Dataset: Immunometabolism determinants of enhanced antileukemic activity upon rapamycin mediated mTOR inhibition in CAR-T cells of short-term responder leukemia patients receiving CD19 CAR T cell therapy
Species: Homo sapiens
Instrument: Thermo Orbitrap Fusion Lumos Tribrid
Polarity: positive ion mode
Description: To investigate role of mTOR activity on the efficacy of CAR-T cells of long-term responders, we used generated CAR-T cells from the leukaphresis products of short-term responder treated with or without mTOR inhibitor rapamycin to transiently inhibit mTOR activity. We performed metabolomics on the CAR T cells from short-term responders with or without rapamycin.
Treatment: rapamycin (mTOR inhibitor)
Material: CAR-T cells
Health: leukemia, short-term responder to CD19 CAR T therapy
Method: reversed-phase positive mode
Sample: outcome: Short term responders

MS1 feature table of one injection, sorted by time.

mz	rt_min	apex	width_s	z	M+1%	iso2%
123.0804	3.64	4.9e5	20	-	-	-
139.9633	3.64	3.5e5	8	-	-	-
143.9968	3.64	2.8e5	115	-	-	-
116.9663	3.65	1.4e6	6	-	-	-
159.9691	3.65	1.1e6	205	-	-	-
125.9862	3.65	1.0e6	15	1	4	-
118.9426	3.65	7.8e5	7	-	-	-
128.0192	3.65	6.7e5	25	-	-	-
137.1325	3.65	5.3e5	6	-	-	-
118.9426	3.70	8.0e5	4	-	-	-
113.9638	3.71	2.1e6	5	-	-	-
130.9664	3.72	7.0e5	3	-	-	-
110.0087	3.72	4.4e5	28	-	-	-
125.9862	3.73	9.8e5	36	-	-	-
140.9820	3.73	4.3e5	4	-	-	-
107.9504	3.73	3.3e5	31	-	-	-
118.0862	3.74	1.5e6	32	-	-	-
118.9426	3.76	8.6e5	4	-	-	-
102.9702	3.76	3.5e5	4	-	-	-
137.1325	3.78	5.1e5	3	-	-	-
143.9590	3.78	3.1e5	103	-	-	-
123.0804	3.79	4.7e5	5	-	-	-
141.0910	3.79	3.0e5	12	-	-	-
135.9454	3.80	1.2e6	11	-	-	-
138.9860	3.81	5.1e5	71	-	-	-
140.9821	3.81	3.8e5	5	-	-	-
118.9426	3.84	8.3e5	5	-	-	-
118.0862	3.87	1.5e6	50	-	-	-
137.1325	3.87	5.1e5	7	-	-	-
128.9507	3.88	8.5e5	7	-	-	-
137.1325	3.95	5.3e5	6	-	-	-
140.9821	3.96	4.0e5	18	-	-	-
118.9426	3.97	9.7e5	6	-	-	-
137.9869	3.99	5.5e5	14	-	-	-
107.9504	3.99	3.3e5	5	-	-	-
128.0192	4.00	6.1e5	2	-	-	-
130.0079	4.00	2.9e5	36	-	-	-
113.0597	4.03	3.5e5	46	-	-	-
113.9637	4.08	2.2e6	21	-	-	-
128.9508	4.08	8.4e5	44	-	-	-
102.9702	4.08	3.9e5	9	-	-	-
139.9633	4.08	3.9e5	25	-	-	-
118.9426	4.12	1.2e6	9	-	-	-
128.0192	4.12	7.0e5	9	-	-	-
107.9504	4.12	3.5e5	11	-	-	-
137.1325	4.13	5.3e5	7	-	-	-
110.0087	4.14	4.5e5	19	-	-	-
135.9454	4.18	1.5e6	17	-	-	-
107.9504	4.19	3.4e5	2	-	-	-
137.9869	4.21	5.0e5	6	-	-	-
128.0192	4.22	6.2e5	4	-	-	-
123.0804	4.22	4.9e5	24	-	-	-
140.9821	4.22	3.4e5	7	-	-	-
184.9856	4.23	6.3e5	366	-	-	-
137.1325	4.23	5.9e5	6	-	-	-
102.9703	4.23	4.6e5	9	-	-	-
139.9633	4.23	3.7e5	56	-	-	-
107.9504	4.24	3.6e5	4	-	-	-
217.9596	4.25	3.4e5	171	-	-	-
116.9662	4.27	2.0e6	38	-	-	-
137.9869	4.27	4.7e5	4	-	-	-
126.9505	4.27	2.9e5	45	-	-	-
125.9862	4.32	8.8e5	18	-	-	-
107.9504	4.32	3.7e5	4	-	-	-
137.1325	4.35	6.3e5	15	-	-	-
137.9868	4.35	4.7e5	5	-	-	-
102.9702	4.41	5.8e5	7	-	-	-
140.9821	4.41	3.1e5	17	-	-	-
143.9968	4.41	3.0e5	62	-	-	-
128.0192	4.42	5.6e5	4	-	-	-
107.9504	4.44	4.2e5	8	-	-	-
116.9662	4.47	2.1e6	6	-	-	-
113.9637	4.47	1.7e6	12	-	-	-
137.9869	4.48	4.7e5	27	-	-	-
110.0087	4.48	3.6e5	6	-	-	-
128.0192	4.49	5.7e5	6	-	-	-
107.9504	4.49	4.3e5	3	-	-	-
137.1324	4.53	5.7e5	2	-	-	-
136.9532	4.53	4.7e5	42	-	-	-
107.9504	4.55	4.2e5	4	-	-	-
102.9702	4.58	5.9e5	6	-	-	-
128.0192	4.58	5.6e5	6	-	-	-
116.9662	4.60	2.2e6	7	-	-	-
126.9505	4.64	3.3e5	26	-	-	-
107.9504	4.65	4.6e5	7	-	-	-
204.9279	4.67	3.0e5	106	-	-	-
125.9862	4.68	8.9e5	15	-	-	-
149.0449	4.68	3.7e5	239	-	-	-
128.0192	4.71	5.4e5	14	-	-	-
136.9532	4.71	4.7e5	12	-	-	-
140.9820	4.71	3.3e5	4	-	-	-
102.9702	4.74	6.2e5	10	-	-	-
173.0785	4.74	3.4e5	38	-	-	-
163.9403	4.78	1.9e6	70	-	-	-
140.9820	4.78	3.1e5	7	-	-	-
137.1325	4.80	6.2e5	12	-	-	-
118.0862	4.81	1.6e6	25	-	-	-
137.1325	4.84	6.4e5	9	-	-	-
138.9860	4.84	4.5e5	52	-	-	-
136.9531	4.85	4.6e5	6	-	-	-
110.0087	4.85	3.5e5	28	-	-	-
153.1274	4.87	1.2e6	221	-	-	-
107.9504	4.87	4.9e5	4	-	-	-
128.0192	4.90	5.3e5	6	-	-	-
123.0804	4.92	4.8e5	57	-	-	-
121.0841	4.95	5.4e5	3	-	-	-
113.9637	4.96	1.5e6	27	-	-	-
125.9862	4.96	8.9e5	34	-	-	-
107.9504	4.96	4.7e5	7	-	-	-
137.9869	4.96	4.1e5	8	-	-	-
102.9703	4.99	7.3e5	6	-	-	-
137.1325	4.99	6.1e5	4	-	-	-
128.0192	5.00	5.3e5	27	-	-	-
140.9821	5.00	3.4e5	8	1	15	-
139.0754	5.04	2.8e5	49	-	-	-
107.9504	5.06	5.2e5	4	-	-	-
140.9820	5.08	3.3e5	21	-	-	-
120.0808	5.09	9.4e5	3	-	-	-
132.0524	5.09	6.9e5	3	-	-	-
104.0575	5.09	6.5e5	3	-	-	-
128.9507	5.10	6.5e5	28	-	-	-
118.9426	5.12	1.8e6	68	-	-	-
358.0675	5.12	3.6e5	105	-	-	-
151.0965	5.12	3.2e5	324	-	-	-
107.9504	5.13	4.7e5	14	-	-	-
102.9702	5.15	6.4e5	12	-	-	-
110.0087	5.15	3.3e5	24	-	-	-
168.0862	5.16	7.9e5	4	-	-	-
137.1324	5.16	6.5e5	4	-	-	-
121.0788	5.17	9.0e5	5	-	-	-
113.9637	5.18	1.3e6	6	-	-	-
389.1116	5.19	7.4e5	440	-	-	-
129.1274	5.20	3.1e5	60	-	-	-
283.0304	5.21	2.9e5	233	-	-	-
225.0431	5.22	6.0e5	237	-	-	-
149.0449	5.22	4.2e5	190	-	-	-
285.0098	5.23	3.1e5	191	-	-	-
137.0790	5.23	3.0e5	8	-	-	-
116.9662	5.24	2.1e6	3	-	-	-
119.0685	5.24	9.8e5	9	-	-	-
128.9507	5.24	6.0e5	12	-	-	-
552.1658	5.24	5.0e5	6	-	-	-
183.0847	5.24	4.4e5	8	-	-	-
211.0795	5.24	3.9e5	9	-	-	-
170.0967	5.24	2.9e5	10	-	-	-
168.0863	5.25	2.2e6	10	-	-	-
267.0145	5.25	5.1e5	10	-	-	-
387.0911	5.25	4.0e5	7	-	-	-
188.0681	5.25	3.9e5	9	-	-	-
166.7930	5.25	3.6e5	9	-	-	-
108.0524	5.26	1.6e6	6	-	-	-
149.0790	5.26	4.6e5	8	-	-	-
537.2011	5.26	3.9e5	10	-	-	-
574.1475	5.26	3.6e5	7	-	-	-
355.1540	5.26	3.5e5	7	-	-	-
169.4341	5.26	3.4e5	10	-	-	-
553.1715	5.26	3.1e5	7	-	-	-
164.7924	5.26	3.0e5	4	-	-	-
333.1720	5.27	1.9e6	6	1	18	-
211.0535	5.27	7.3e5	10	-	-	-
251.0420	5.27	5.6e5	11	-	-	-
543.1707	5.27	3.4e5	8	-	-	-
139.1118	5.27	3.1e5	249	-	-	-
164.7939	5.27	2.8e5	8	-	-	-
168.0893	5.28	9.6e5	6	-	-	-
265.0381	5.28	4.7e5	8	-	-	-
205.0456	5.28	4.1e5	8	-	-	-
395.0990	5.29	2.9e5	9	-	-	-
121.0759	5.30	4.2e5	9	-	-	-
121.0937	5.30	4.0e5	7	-	-	-
121.0797	5.31	1.1e6	9	-	-	-
149.0597	5.31	3.2e5	10	-	-	-
390.1122	5.31	3.1e5	4	-	-	-
358.0675	5.33	3.9e5	170	-	-	-
153.1274	5.34	1.3e6	14	-	-	-
113.9637	5.35	1.2e6	6	-	-	-
137.1324	5.35	6.7e5	12	-	-	-
118.0863	5.37	1.1e6	5	-	-	-
118.9427	5.38	1.7e6	7	-	-	-
107.9504	5.38	4.7e5	6	-	-	-
102.9703	5.40	6.7e5	5	-	-	-
137.9869	5.41	4.2e5	44	-	-	-
140.9820	5.46	2.9e5	4	-	-	-
128.0192	5.48	4.9e5	4	-	-	-
143.9590	5.49	3.6e5	33	-	-	-
128.9507	5.50	6.2e5	22	-	-	-
163.9404	5.51	2.0e6	40	-	-	-
102.9702	5.53	6.7e5	6	-	-	-
126.9505	5.53	4.3e5	18	-	-	-
110.0087	5.53	3.5e5	4	1	16	-
113.9637	5.55	1.4e6	12	1	2	-
137.1325	5.55	6.2e5	6	-	-	-
113.9637	5.61	1.4e6	19	-	-	-
128.0192	5.61	4.9e5	10	-	-	-
107.9504	5.65	5.2e5	16	-	-	-
138.9860	5.65	4.1e5	12	-	-	-
102.9703	5.69	7.1e5	7	-	-	-
137.1325	5.69	6.4e5	9	-	-	-
128.0192	5.70	5.4e5	5	-	-	-
140.9821	5.72	3.1e5	13	1	17	-
118.0862	5.76	1.4e6	57	-	-	-
107.9504	5.77	5.4e5	6	-	-	-
128.0192	5.78	4.8e5	4	-	-	-
125.9862	5.79	8.5e5	7	-	-	-
140.9820	5.80	3.1e5	8	-	-	-
163.9403	5.81	2.1e6	10	-	-	-
153.1274	5.83	1.2e6	91	-	-	-
128.0192	5.84	5.0e5	4	-	-	-
123.0804	5.85	4.8e5	24	-	-	-
102.9703	5.86	7.8e5	11	-	-	-
121.0841	5.86	5.7e5	2	-	-	-
110.0087	5.86	3.3e5	20	-	-	-
137.1325	5.89	7.2e5	9	-	-	-
121.0841	5.90	5.3e5	23	-	-	-
137.1325	5.95	6.6e5	3	-	-	-
110.0087	5.97	3.3e5	22	-	-	-
137.1325	6.00	7.0e5	7	-	-	-
137.9869	6.00	4.6e5	70	-	-	-
140.9820	6.00	3.1e5	7	-	-	-
125.9862	6.02	8.3e5	25	-	-	-
113.9637	6.03	1.3e6	10	-	-	-
128.0192	6.03	4.4e5	4	-	-	-
143.9590	6.04	3.5e5	29	-	-	-
102.9702	6.08	7.4e5	6	-	-	-
128.0192	6.09	4.4e5	4	-	-	-
107.9504	6.10	5.6e5	16	-	-	-
140.9820	6.10	3.0e5	6	-	-	-
163.9403	6.11	2.1e6	26	-	-	-
329.1424	6.11	3.3e5	10	1	20	-
113.9637	6.13	1.2e6	6	-	-	-
115.9700	6.14	3.0e5	45	-	-	-
128.0192	6.18	4.7e5	5	-	-	-
371.1291	6.18	2.9e5	122	-	-	-
115.9700	6.19	3.2e5	8	-	-	-
140.9820	6.19	3.1e5	6	-	-	-
137.1325	6.21	6.6e5	8	-	-	-
123.0804	6.21	4.5e5	18	-	-	-
126.9505	6.21	4.2e5	30	-	-	-
113.9637	6.22	1.3e6	13	-	-	-
245.2296	6.23	8.4e5	253	-	-	-
107.9504	6.25	5.4e5	6	-	-	-
140.9821	6.28	3.5e5	7	-	-	-
137.1325	6.29	6.8e5	8	-	-	-
107.9504	6.33	5.5e5	8	-	-	-
100.0757	6.33	3.0e5	5	-	-	-
299.0796	6.34	3.5e5	230	-	-	-
125.9862	6.38	7.9e5	9	-	-	-
137.1324	6.38	6.3e5	5	-	-	-
194.9435	6.38	4.1e5	173	-	-	-
143.9590	6.38	3.0e5	7	-	-	-
118.0862	6.39	1.3e6	9	-	-	-
113.9637	6.41	1.3e6	6	1	3	3
100.0757	6.42	5.3e5	5	-	-	-
225.0607	6.44	5.1e5	215	-	-	-
115.9700	6.44	3.2e5	14	-	-	-
100.0757	6.45	5.8e5	5	-	-	-
110.0087	6.47	3.3e5	12	-	-	-
140.9820	6.49	2.9e5	6	-	-	-
113.9637	6.55	1.3e6	9	1	3	-
117.9347	6.56	3.0e5	161	1	11	-
123.0804	6.57	4.3e5	6	-	-	-
375.0954	6.61	5.2e5	253	-	-	-
137.1325	6.62	7.0e5	32	-	-	-
118.0862	6.64	1.5e6	16	-	-	-
136.9532	6.64	6.2e5	155	-	-	-
146.9375	6.64	3.9e5	159	-	-	-
102.9702	6.65	7.2e5	3	-	-	-
298.0828	6.65	5.0e5	271	-	-	-
128.0192	6.65	4.0e5	3	-	-	-
143.9590	6.71	3.6e5	72	-	-	-
113.9637	6.73	1.2e6	11	-	-	-
107.9504	6.75	5.4e5	6	-	-	-
102.9702	6.77	8.1e5	7	-	-	-
128.0192	6.77	4.3e5	7	-	-	-
128.0192	6.82	4.5e5	4	-	-	-
125.9862	6.83	8.4e5	11	-	-	-
138.9860	6.85	4.0e5	68	-	-	-
467.8008	6.88	4.1e5	3	-	-	-
125.9862	6.90	8.0e5	7	-	-	-
107.9504	6.91	5.7e5	27	-	-	-
128.0192	6.92	4.5e5	9	-	-	-
115.9700	6.94	3.1e5	21	-	-	-
137.9868	6.98	3.7e5	4	-	-	-
224.0634	7.00	6.4e5	227	-	-	-
299.0619	7.02	1.1e6	322	-	-	-
373.0806	7.02	7.2e5	284	-	-	-
125.9862	7.03	7.8e5	21	-	-	-
137.1324	7.04	7.0e5	3	-	-	-
123.0804	7.04	4.4e5	35	-	-	-
128.0192	7.05	4.5e5	7	-	-	-
140.9820	7.05	3.2e5	6	-	-	-
164.9481	7.06	3.8e5	224	-	-	-
102.9703	7.11	8.9e5	30	-	-	-
137.1324	7.11	6.1e5	4	-	-	-
137.9869	7.11	4.0e5	17	-	-	-
204.9279	7.15	3.6e5	177	-	-	-
139.1118	7.15	3.0e5	151	-	-	-
374.0986	7.16	1.9e6	296	-	-	-
128.0192	7.18	4.3e5	4	-	-	-
113.9637	7.20	1.2e6	9	-	-	-
137.1325	7.20	7.1e5	8	-	-	-
118.9426	7.21	2.1e6	153	-	-	-
371.0732	7.25	2.8e5	20	-	-	-
467.8007	7.26	3.0e5	3	-	-	-
357.0671	7.27	1.7e6	288	-	-	-
281.0509	7.27	5.7e5	289	-	-	-
113.9637	7.28	1.2e6	15	-	-	-
115.9700	7.30	2.9e5	6	-	-	-
107.9504	7.31	5.1e5	3	-	-	-
107.9504	7.35	5.4e5	2	-	-	-
123.0804	7.36	4.7e5	36	-	-	-
115.9700	7.36	3.0e5	10	-	-	-
128.0192	7.37	4.3e5	7	-	-	-
137.1324	7.39	6.9e5	3	-	-	-
107.9504	7.39	5.6e5	4	-	-	-
140.9821	7.39	3.0e5	22	-	-	-
331.1477	7.39	3.0e5	32	-	-	-
144.9611	7.40	1.0e6	223	-	-	-
328.1391	7.41	4.3e5	34	-	-	-
101.0961	7.41	2.8e5	145	-	-	-
102.9703	7.43	7.9e5	6	-	-	-
293.1216	7.43	3.1e5	28	-	-	-
330.1458	7.45	1.9e6	32	-	-	-
125.9862	7.45	7.8e5	5	-	-	-
351.1243	7.47	3.3e5	32	1	19	-
137.1325	7.48	6.7e5	9	-	-	-
137.9869	7.48	4.1e5	14	-	-	-
153.9559	7.48	3.7e5	223	-	-	-
213.9227	7.49	7.1e5	162	-	-	-
153.1274	7.51	1.1e6	71	-	-	-
128.0192	7.55	4.2e5	5	-	-	-
115.9700	7.55	3.1e5	11	-	-	-
126.9505	7.59	4.8e5	89	-	-	-
125.9862	7.63	8.1e5	9	-	-	-
137.1325	7.64	6.6e5	7	-	-	-
128.0192	7.66	4.2e5	5	-	-	-
137.1325	7.70	6.3e5	6	-	-	-
125.9862	7.74	7.7e5	7	-	-	-
102.9702	7.74	7.1e5	10	-	-	-
140.9820	7.74	3.0e5	3	1	14	-
128.0192	7.75	4.0e5	5	-	-	-
163.9403	7.76	1.9e6	17	-	-	-
371.1291	7.77	2.9e5	41	-	-	-
239.1062	7.80	1.2e6	3	-	-	-
128.0192	7.86	4.9e5	7	-	-	-
140.9820	7.86	3.2e5	9	-	-	-
143.9590	7.86	3.0e5	23	-	-	-
118.0862	7.90	1.7e6	81	-	-	-
102.9702	7.90	5.1e5	6	-	-	-
110.0087	7.91	3.4e5	16	-	-	-
138.9860	7.95	5.0e5	63	-	-	-
128.0192	7.96	5.8e5	7	-	-	-
137.9869	7.96	5.4e5	21	-	-	-
107.9504	7.96	3.5e5	6	-	-	-
123.0804	8.00	4.4e5	17	-	-	-
140.9821	8.00	4.4e5	9	-	-	-
110.0087	8.00	3.6e5	7	-	-	-
125.9862	8.00	8.7e5	13	-	-	-
152.0473	8.00	6.5e5	225	-	-	-
137.1325	8.04	5.6e5	4	-	-	-
113.9637	8.09	1.7e6	7	-	-	-
128.0192	8.10	5.6e5	6	-	-	-
130.0079	8.10	3.1e5	32	-	-	-
137.9869	8.11	7.2e5	9	-	-	-
125.9862	8.12	8.5e5	11	1	5	-
110.0087	8.12	3.9e5	24	-	-	-
113.9637	8.19	1.8e6	7	-	-	-
176.9720	8.22	3.5e5	100	-	-	-
130.9664	8.23	6.2e5	11	-	-	-
123.0804	8.24	1.2e6	6	-	-	-
140.9821	8.25	5.5e5	24	-	-	-
167.9771	8.26	1.3e6	74	-	-	-
132.0036	8.26	3.5e5	29	-	-	-
123.0804	8.29	1.4e6	8	1	8	-
182.9852	8.29	1.3e6	64	-	-	-
128.9508	8.29	9.5e5	54	-	-	-
138.9860	8.29	6.5e5	61	-	-	-
132.0036	8.29	4.3e5	4	-	-	-
130.0079	8.29	3.6e5	13	-	-	-
150.0142	8.29	2.9e5	72	-	-	-
141.9787	8.30	5.5e5	80	-	-	-
194.1176	8.31	9.6e5	43	-	-	-
151.0353	8.32	3.5e5	66	1	16	-
122.0964	8.33	3.1e5	14	-	-	-
125.9862	8.37	7.7e5	8	-	-	-
137.1325	8.37	3.8e5	4	-	-	-
130.9664	8.40	6.0e5	5	-	-	-
137.9870	8.41	7.8e5	58	-	-	-
130.0079	8.41	3.6e5	5	-	-	-
123.0804	8.42	7.8e5	5	-	-	-
122.0964	8.42	4.1e5	5	-	-	-
113.9637	8.43	2.2e6	40	-	-	-
132.0036	8.43	4.1e5	8	-	-	-
137.1325	8.43	3.7e5	7	-	-	-
236.9388	8.45	7.7e5	87	-	-	-
156.9660	8.45	4.2e5	84	-	-	-
125.9862	8.46	7.3e5	10	-	-	-
217.9596	8.46	4.9e5	75	-	-	-
130.9664	8.47	6.0e5	29	-	-	-
140.9820	8.50	5.2e5	12	-	-	-
